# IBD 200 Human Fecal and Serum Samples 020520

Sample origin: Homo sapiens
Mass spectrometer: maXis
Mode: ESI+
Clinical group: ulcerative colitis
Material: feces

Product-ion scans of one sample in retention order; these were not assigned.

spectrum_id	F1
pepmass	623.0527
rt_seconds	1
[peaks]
mz[289.941]=6
mz[331.955]=9
mz[351.960]=6
mz[393.970]=16
mz[413.978]=14
mz[415.973]=16
mz[455.988]=19
mz[475.994]=19
mz[477.989]=41
mz[478.986]=5
mz[540.007]=100
mz[541.009]=12
mz[558.018]=33
//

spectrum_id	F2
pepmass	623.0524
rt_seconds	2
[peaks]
mz[269.937]=4
mz[291.939]=4
mz[331.954]=8
mz[351.960]=7
mz[393.970]=16
mz[413.976]=12
mz[415.973]=11
mz[455.988]=16
mz[457.983]=5
mz[475.994]=22
mz[477.989]=35
mz[478.986]=4
mz[540.006]=100
mz[541.007]=12
mz[558.018]=34
//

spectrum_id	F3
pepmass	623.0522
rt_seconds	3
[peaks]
mz[289.942]=4
mz[331.952]=10
mz[351.959]=6
mz[393.971]=17
mz[413.977]=11
mz[415.972]=12
mz[455.988]=15
mz[457.982]=5
mz[475.993]=19
mz[477.989]=38
mz[540.006]=100
mz[541.010]=11
mz[558.017]=29
//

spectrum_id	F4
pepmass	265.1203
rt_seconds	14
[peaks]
mz[80.050]=2
mz[81.044]=20
mz[108.963]=7
mz[113.029]=11
mz[122.071]=100
mz[123.074]=6
mz[126.036]=7
mz[126.972]=4
mz[138.972]=3
mz[144.047]=38
mz[144.982]=3
mz[145.050]=2
mz[154.966]=3
mz[172.978]=3
mz[182.961]=2
mz[200.972]=2
//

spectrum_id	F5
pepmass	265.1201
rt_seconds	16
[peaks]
mz[81.045]=20
mz[113.030]=6
mz[122.071]=100
mz[123.074]=5
mz[126.038]=4
mz[144.047]=36
//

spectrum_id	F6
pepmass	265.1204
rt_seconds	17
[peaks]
mz[80.048]=4
mz[81.045]=18
mz[113.030]=9
mz[122.071]=100
mz[123.073]=4
mz[126.037]=6
mz[144.048]=36
mz[145.051]=3
//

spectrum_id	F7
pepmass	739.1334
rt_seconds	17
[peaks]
mz[100.076]=6
mz[101.059]=22
mz[118.086]=100
mz[119.089]=5
mz[622.031]=30
mz[623.031]=6
//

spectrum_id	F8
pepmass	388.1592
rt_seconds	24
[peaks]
mz[135.029]=11
mz[152.056]=100
mz[153.057]=5
mz[164.056]=11
mz[176.057]=16
mz[188.057]=3
mz[194.066]=10
mz[206.069]=3
mz[214.074]=2
mz[218.067]=4
mz[230.068]=3
mz[278.087]=3
mz[314.110]=3
//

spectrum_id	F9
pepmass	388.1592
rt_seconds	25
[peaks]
mz[135.029]=13
mz[148.064]=2
mz[152.056]=100
mz[153.059]=6
mz[164.057]=10
mz[176.056]=17
mz[194.068]=11
mz[218.066]=3
mz[230.066]=4
mz[278.094]=3
mz[296.099]=3
mz[314.109]=4
//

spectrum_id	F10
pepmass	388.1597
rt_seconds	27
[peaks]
mz[135.030]=12
mz[152.056]=100
mz[153.043]=5
mz[164.057]=10
mz[176.057]=17
mz[194.068]=8
mz[218.067]=6
mz[260.077]=6
mz[278.089]=5
mz[314.106]=7
//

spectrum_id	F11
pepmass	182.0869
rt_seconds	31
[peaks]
mz[65.039]=7
mz[77.039]=24
mz[91.054]=100
mz[92.058]=7
mz[94.040]=6
mz[95.048]=31
mz[103.054]=5
mz[105.045]=10
mz[107.048]=29
mz[118.066]=8
mz[119.049]=24
mz[123.044]=11
mz[136.075]=7
//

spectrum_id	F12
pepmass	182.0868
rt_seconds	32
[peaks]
mz[55.935]=6
mz[56.943]=6
mz[77.039]=32
mz[91.054]=100
mz[95.048]=31
mz[97.968]=6
mz[105.044]=7
mz[107.049]=27
mz[118.066]=5
mz[119.048]=17
mz[123.043]=7
mz[136.077]=8
//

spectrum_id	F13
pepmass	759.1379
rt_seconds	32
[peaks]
mz[121.064]=37
mz[122.069]=4
mz[138.091]=25
mz[139.095]=3
mz[622.029]=100
mz[623.035]=11
mz[624.035]=3
mz[677.958]=2
//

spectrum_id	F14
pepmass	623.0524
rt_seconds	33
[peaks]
mz[289.944]=5
mz[331.955]=7
mz[351.960]=7
mz[393.972]=18
mz[413.979]=7
mz[415.972]=12
mz[455.988]=17
mz[475.994]=23
mz[477.990]=38
mz[540.006]=100
mz[541.009]=13
mz[558.017]=32
//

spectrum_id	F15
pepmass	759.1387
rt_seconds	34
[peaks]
mz[121.064]=36
mz[138.091]=21
mz[622.030]=100
mz[623.031]=18
mz[695.978]=2
mz[721.959]=3
//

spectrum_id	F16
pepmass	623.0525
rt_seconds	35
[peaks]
mz[331.953]=8
mz[351.961]=6
mz[393.972]=18
mz[413.977]=9
mz[415.972]=11
mz[455.989]=19
mz[457.983]=6
mz[475.995]=17
mz[477.989]=37
mz[540.006]=100
mz[541.012]=10
mz[558.016]=32
//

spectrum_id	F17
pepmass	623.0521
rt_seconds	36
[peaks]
mz[289.943]=6
mz[331.955]=10
mz[351.962]=7
mz[393.969]=20
mz[413.975]=16
mz[415.972]=12
mz[455.988]=16
mz[457.982]=7
mz[475.996]=19
mz[477.989]=39
mz[478.994]=5
mz[540.006]=100
mz[541.008]=10
mz[558.016]=34
//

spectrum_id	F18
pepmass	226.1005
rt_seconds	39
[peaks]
mz[107.035]=2
mz[109.051]=3
mz[110.035]=28
mz[135.030]=100
mz[136.031]=5
mz[152.056]=65
mz[153.041]=11
//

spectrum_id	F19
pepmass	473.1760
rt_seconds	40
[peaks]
mz[152.056]=40
mz[174.040]=14
mz[208.016]=3
mz[226.092]=7
mz[248.075]=100
mz[249.078]=9
mz[341.055]=12
mz[342.054]=4
mz[359.064]=5
mz[415.091]=4
mz[433.097]=4
//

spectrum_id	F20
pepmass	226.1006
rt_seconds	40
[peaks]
mz[107.035]=3
mz[109.051]=3
mz[110.035]=31
mz[134.046]=4
mz[135.030]=100
mz[136.032]=5
mz[152.056]=70
mz[153.041]=12
//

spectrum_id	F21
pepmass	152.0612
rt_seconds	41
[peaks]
mz[65.013]=3
mz[80.024]=16
mz[82.039]=7
mz[93.008]=8
mz[107.035]=10
mz[110.035]=36
mz[128.046]=3
mz[134.046]=2
mz[135.030]=100
mz[136.032]=8
//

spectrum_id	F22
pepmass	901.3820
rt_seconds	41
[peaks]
mz[152.056]=8
mz[226.093]=100
mz[227.096]=10
mz[451.179]=13
mz[452.180]=3
//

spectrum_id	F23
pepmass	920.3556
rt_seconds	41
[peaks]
mz[226.094]=6
mz[248.075]=32
mz[358.112]=7
mz[470.154]=46
mz[470.655]=19
mz[471.157]=5
mz[473.162]=100
mz[474.164]=15
mz[475.169]=3
mz[582.696]=48
mz[583.197]=30
mz[583.697]=9
mz[584.197]=2
mz[695.241]=4
mz[695.741]=4
mz[714.213]=2
//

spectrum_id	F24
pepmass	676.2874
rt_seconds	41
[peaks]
mz[152.056]=61
mz[153.059]=4
mz[226.093]=100
mz[227.096]=12
//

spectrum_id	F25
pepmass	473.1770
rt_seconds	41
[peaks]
mz[152.056]=84
mz[171.029]=6
mz[174.038]=22
mz[180.035]=11
mz[190.002]=5
mz[208.015]=4
mz[226.092]=11
mz[248.076]=100
mz[249.076]=8
mz[341.053]=28
mz[342.054]=8
mz[357.029]=4
mz[359.063]=8
mz[415.089]=11
mz[433.094]=4
//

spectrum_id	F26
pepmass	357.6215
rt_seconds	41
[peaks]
mz[152.056]=100
mz[171.030]=12
mz[180.034]=29
mz[190.001]=13
mz[208.014]=11
mz[226.095]=7
mz[236.009]=12
mz[341.054]=45
mz[342.055]=5
//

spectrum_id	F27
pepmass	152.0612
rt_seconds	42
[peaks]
mz[65.014]=3
mz[68.024]=2
mz[80.024]=19
mz[82.040]=9
mz[93.008]=9
mz[107.035]=13
mz[109.050]=3
mz[110.034]=35
mz[134.046]=4
mz[135.030]=100
mz[136.032]=7
//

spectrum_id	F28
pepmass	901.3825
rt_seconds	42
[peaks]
mz[152.056]=10
mz[226.093]=100
mz[227.096]=11
mz[451.178]=14
mz[452.180]=2
//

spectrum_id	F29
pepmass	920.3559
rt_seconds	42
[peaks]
mz[226.093]=5
mz[248.075]=26
mz[249.078]=2
mz[358.112]=4
mz[470.153]=38
mz[470.654]=16
mz[471.154]=5
mz[473.161]=100
mz[474.163]=16
mz[475.166]=2
mz[582.696]=47
mz[583.197]=30
mz[583.697]=9
mz[584.197]=2
mz[695.238]=5
mz[695.740]=4
//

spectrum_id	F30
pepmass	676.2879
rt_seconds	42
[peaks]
mz[152.056]=73
mz[153.059]=6
mz[226.093]=100
mz[227.096]=14
//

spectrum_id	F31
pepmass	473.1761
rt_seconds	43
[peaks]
mz[152.056]=43
mz[174.039]=13
mz[180.036]=4
mz[208.014]=5
mz[226.092]=7
mz[248.075]=100
mz[249.077]=9
mz[341.053]=14
mz[359.063]=8
mz[415.089]=5
//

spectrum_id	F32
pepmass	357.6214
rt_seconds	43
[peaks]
mz[152.056]=100
mz[171.030]=5
mz[180.037]=19
mz[190.004]=8
mz[208.011]=19
mz[226.024]=7
mz[236.009]=12
mz[254.021]=8
mz[341.054]=38
//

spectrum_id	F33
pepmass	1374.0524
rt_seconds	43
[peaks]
mz[226.091]=5
mz[451.181]=12
mz[473.161]=24
mz[676.280]=3
mz[698.250]=6
mz[920.318]=5
mz[920.822]=7
mz[921.335]=3
mz[923.334]=100
mz[923.840]=8
mz[924.336]=36
mz[925.339]=13
mz[1148.413]=7
mz[1149.422]=5
//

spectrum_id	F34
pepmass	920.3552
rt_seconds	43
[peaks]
mz[226.094]=5
mz[248.075]=29
mz[358.111]=4
mz[470.153]=44
mz[470.654]=21
mz[471.153]=4
mz[473.161]=100
mz[474.163]=15
mz[582.695]=58
mz[583.196]=29
mz[583.698]=11
mz[695.241]=5
mz[695.741]=4
mz[696.240]=2
mz[698.244]=2
//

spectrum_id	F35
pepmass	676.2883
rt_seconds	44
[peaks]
mz[152.056]=66
mz[153.058]=5
mz[226.093]=100
mz[227.096]=12
//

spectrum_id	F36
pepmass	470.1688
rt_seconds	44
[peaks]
mz[152.055]=23
mz[226.095]=12
mz[248.076]=100
mz[249.079]=8
mz[341.055]=7
mz[359.062]=6
mz[415.084]=9
//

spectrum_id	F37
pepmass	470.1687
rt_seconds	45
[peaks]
mz[152.056]=29
mz[174.038]=5
mz[180.034]=5
mz[226.094]=12
mz[248.075]=100
mz[249.080]=10
mz[415.092]=8
mz[433.098]=7
//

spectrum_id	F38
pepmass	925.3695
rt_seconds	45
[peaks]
mz[226.093]=4
mz[248.075]=100
mz[249.077]=11
mz[358.111]=9
mz[470.152]=2
mz[470.654]=2
mz[473.161]=50
mz[474.164]=10
//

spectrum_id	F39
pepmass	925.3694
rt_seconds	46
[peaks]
mz[226.090]=2
mz[248.075]=100
mz[249.077]=10
mz[358.112]=6
mz[473.162]=67
mz[474.165]=14
mz[475.166]=3
//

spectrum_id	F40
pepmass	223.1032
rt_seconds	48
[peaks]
mz[80.024]=3
mz[107.034]=4
mz[109.050]=2
mz[110.034]=31
mz[122.035]=2
mz[134.046]=4
mz[135.030]=100
mz[136.032]=3
mz[152.056]=65
mz[153.040]=16
//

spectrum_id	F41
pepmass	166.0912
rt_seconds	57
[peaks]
mz[77.039]=48
mz[79.054]=9
mz[91.054]=24
mz[93.071]=5
mz[95.050]=5
mz[102.046]=3
mz[103.054]=100
mz[104.058]=9
mz[105.044]=18
mz[118.064]=5
mz[120.080]=36
mz[121.084]=3
//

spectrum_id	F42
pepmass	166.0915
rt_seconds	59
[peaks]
mz[77.038]=43
mz[78.043]=4
mz[79.054]=8
mz[91.054]=28
mz[92.057]=2
mz[93.070]=6
mz[95.049]=8
mz[102.047]=6
mz[103.054]=100
mz[104.056]=4
mz[105.044]=28
mz[118.067]=3
mz[119.073]=3
mz[120.080]=35
//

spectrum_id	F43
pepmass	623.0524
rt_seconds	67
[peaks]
mz[289.944]=4
mz[331.953]=8
mz[351.960]=5
mz[393.971]=17
mz[413.978]=9
mz[415.972]=10
mz[455.988]=16
mz[457.985]=6
mz[475.995]=21
mz[477.989]=32
mz[540.007]=100
mz[541.009]=10
mz[558.017]=32
mz[559.021]=4
//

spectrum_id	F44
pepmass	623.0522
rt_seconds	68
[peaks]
mz[331.953]=7
mz[351.961]=7
mz[393.973]=18
mz[413.978]=12
mz[415.971]=12
mz[455.987]=14
mz[475.993]=16
mz[477.989]=42
mz[540.007]=100
mz[541.007]=10
mz[558.018]=33
//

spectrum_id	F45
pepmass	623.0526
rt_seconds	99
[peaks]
mz[125.991]=4
mz[289.942]=5
mz[331.955]=9
mz[333.951]=4
mz[351.960]=7
mz[353.957]=4
mz[373.968]=5
mz[393.971]=18
mz[395.966]=5
mz[413.979]=10
mz[415.973]=11
mz[455.988]=19
mz[457.985]=7
mz[475.994]=18
mz[477.989]=34
mz[540.005]=100
mz[541.006]=12
mz[558.016]=37
mz[559.019]=4
//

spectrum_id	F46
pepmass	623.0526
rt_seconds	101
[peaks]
mz[329.957]=4
mz[331.953]=10
mz[351.962]=7
mz[373.962]=4
mz[393.971]=21
mz[395.967]=5
mz[413.976]=13
mz[415.973]=14
mz[455.987]=19
mz[457.984]=6
mz[475.996]=16
mz[477.989]=44
mz[540.006]=100
mz[541.010]=14
mz[558.016]=31
//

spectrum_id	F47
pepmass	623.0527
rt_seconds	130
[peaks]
mz[289.945]=5
mz[331.953]=8
mz[351.958]=5
mz[393.972]=19
mz[395.965]=5
mz[413.976]=9
mz[415.974]=13
mz[455.989]=16
mz[457.984]=4
mz[475.994]=23
mz[477.990]=32
mz[540.006]=100
mz[541.010]=11
mz[558.017]=31
//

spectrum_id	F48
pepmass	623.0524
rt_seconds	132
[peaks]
mz[289.943]=6
mz[331.952]=7
mz[351.960]=5
mz[373.962]=5
mz[393.971]=16
mz[395.966]=5
mz[413.977]=14
mz[415.973]=15
mz[455.986]=15
mz[457.979]=5
mz[475.992]=19
mz[477.989]=39
mz[478.988]=5
mz[540.006]=100
mz[541.007]=10
mz[558.017]=32
//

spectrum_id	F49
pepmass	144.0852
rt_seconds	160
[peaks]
mz[62.982]=4
mz[65.036]=4
mz[75.023]=3
mz[77.038]=13
mz[89.038]=34
mz[90.045]=22
mz[91.054]=46
mz[102.045]=9
mz[103.053]=8
mz[113.029]=4
mz[115.053]=100
mz[116.057]=16
mz[117.057]=49
mz[118.061]=4
mz[126.046]=7
mz[127.053]=9
mz[128.050]=13
mz[141.056]=4
mz[142.064]=23
//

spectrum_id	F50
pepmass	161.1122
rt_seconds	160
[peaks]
mz[77.038]=14
mz[78.046]=5
mz[89.037]=7
mz[90.045]=9
mz[91.054]=52
mz[103.056]=6
mz[115.054]=67
mz[116.058]=29
mz[117.058]=61
mz[118.060]=9
mz[127.054]=7
mz[128.052]=8
mz[129.049]=4
mz[129.064]=6
mz[141.058]=5
mz[142.067]=11
mz[143.072]=100
mz[144.081]=46
mz[145.086]=9
mz[155.061]=17
//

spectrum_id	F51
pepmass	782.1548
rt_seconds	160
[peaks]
mz[143.071]=2
mz[144.081]=100
mz[145.084]=15
mz[161.106]=29
mz[162.115]=5
mz[622.030]=13
mz[623.028]=3
//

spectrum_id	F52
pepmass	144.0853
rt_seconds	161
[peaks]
mz[65.940]=5
mz[77.036]=6
mz[89.039]=31
mz[90.046]=19
mz[91.054]=34
mz[102.048]=4
mz[115.054]=100
mz[116.058]=8
mz[117.057]=36
mz[118.062]=8
mz[126.047]=5
mz[127.053]=6
mz[128.050]=6
mz[142.065]=15
//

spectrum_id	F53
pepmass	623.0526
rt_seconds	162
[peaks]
mz[331.952]=9
mz[351.959]=7
mz[393.972]=18
mz[413.977]=13
mz[415.975]=10
mz[455.985]=19
mz[457.983]=5
mz[475.994]=22
mz[477.989]=37
mz[540.007]=100
mz[541.008]=14
mz[558.019]=39
//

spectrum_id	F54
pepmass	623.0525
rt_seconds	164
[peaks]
mz[269.938]=5
mz[289.942]=6
mz[331.953]=10
mz[351.958]=7
mz[393.972]=17
mz[413.978]=12
mz[415.974]=14
mz[455.986]=17
mz[457.983]=7
mz[475.995]=19
mz[477.990]=39
mz[540.006]=100
mz[541.011]=11
mz[558.016]=38
//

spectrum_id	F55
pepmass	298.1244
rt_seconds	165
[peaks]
mz[70.064]=5
mz[82.052]=5
mz[110.036]=5
mz[135.028]=16
mz[148.110]=4
mz[161.045]=11
mz[178.072]=100
mz[179.073]=8
//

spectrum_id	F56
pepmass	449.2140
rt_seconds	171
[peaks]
mz[84.080]=33
mz[87.055]=24
mz[155.066]=24
mz[213.073]=100
mz[316.181]=17
//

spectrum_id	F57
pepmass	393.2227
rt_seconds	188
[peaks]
mz[84.082]=35
mz[103.037]=28
mz[129.102]=28
mz[216.089]=100
mz[230.101]=40
mz[240.090]=69
mz[279.132]=30
mz[313.203]=25
mz[349.181]=25
//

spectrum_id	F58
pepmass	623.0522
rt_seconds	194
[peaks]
mz[289.943]=5
mz[291.937]=4
mz[331.956]=9
mz[351.960]=6
mz[353.954]=6
mz[393.970]=17
mz[413.978]=9
mz[415.972]=11
mz[455.987]=14
mz[457.981]=7
mz[475.993]=23
mz[477.989]=38
mz[478.985]=5
mz[540.006]=100
mz[541.008]=15
mz[558.018]=39
//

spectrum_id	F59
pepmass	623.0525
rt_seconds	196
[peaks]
mz[331.954]=10
mz[333.949]=5
mz[351.961]=6
mz[353.955]=5
mz[393.971]=22
mz[413.977]=11
mz[415.971]=14
mz[455.988]=18
mz[457.985]=9
mz[475.994]=20
mz[477.990]=38
mz[540.006]=100
mz[541.011]=11
mz[558.018]=38
//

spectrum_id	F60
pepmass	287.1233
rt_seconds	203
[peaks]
mz[103.052]=4
mz[118.067]=4
mz[120.082]=3
mz[130.067]=6
mz[145.074]=25
mz[146.087]=4
mz[157.072]=10
mz[158.083]=11
mz[170.072]=13
mz[172.086]=100
mz[173.106]=53
mz[174.111]=10
mz[182.073]=4
mz[190.102]=5
mz[198.067]=47
mz[198.103]=19
mz[200.082]=9
mz[216.078]=12
mz[216.113]=8
mz[243.088]=34
mz[244.107]=11
mz[270.084]=6
//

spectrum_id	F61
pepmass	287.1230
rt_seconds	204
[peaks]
mz[103.054]=5
mz[118.064]=7
mz[130.066]=7
mz[131.069]=5
mz[145.075]=16
mz[146.081]=4
mz[147.093]=5
mz[157.076]=6
mz[158.086]=5
mz[170.070]=7
mz[172.087]=100
mz[173.107]=36
mz[189.103]=4
mz[198.067]=47
mz[198.106]=4
mz[199.071]=4
mz[200.081]=6
mz[201.100]=4
mz[216.074]=12
mz[216.114]=5
mz[243.088]=29
mz[244.102]=14
//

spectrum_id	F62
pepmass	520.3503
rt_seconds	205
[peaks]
mz[89.060]=100
mz[116.072]=6
mz[133.086]=77
mz[134.085]=12
mz[177.113]=17
mz[219.123]=7
mz[481.155]=6
mz[503.299]=14
//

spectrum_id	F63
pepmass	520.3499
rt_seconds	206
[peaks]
mz[89.060]=100
mz[120.080]=17
mz[133.085]=70
mz[177.113]=28
mz[231.996]=10
mz[235.108]=12
mz[266.175]=10
mz[350.163]=11
mz[350.842]=11
//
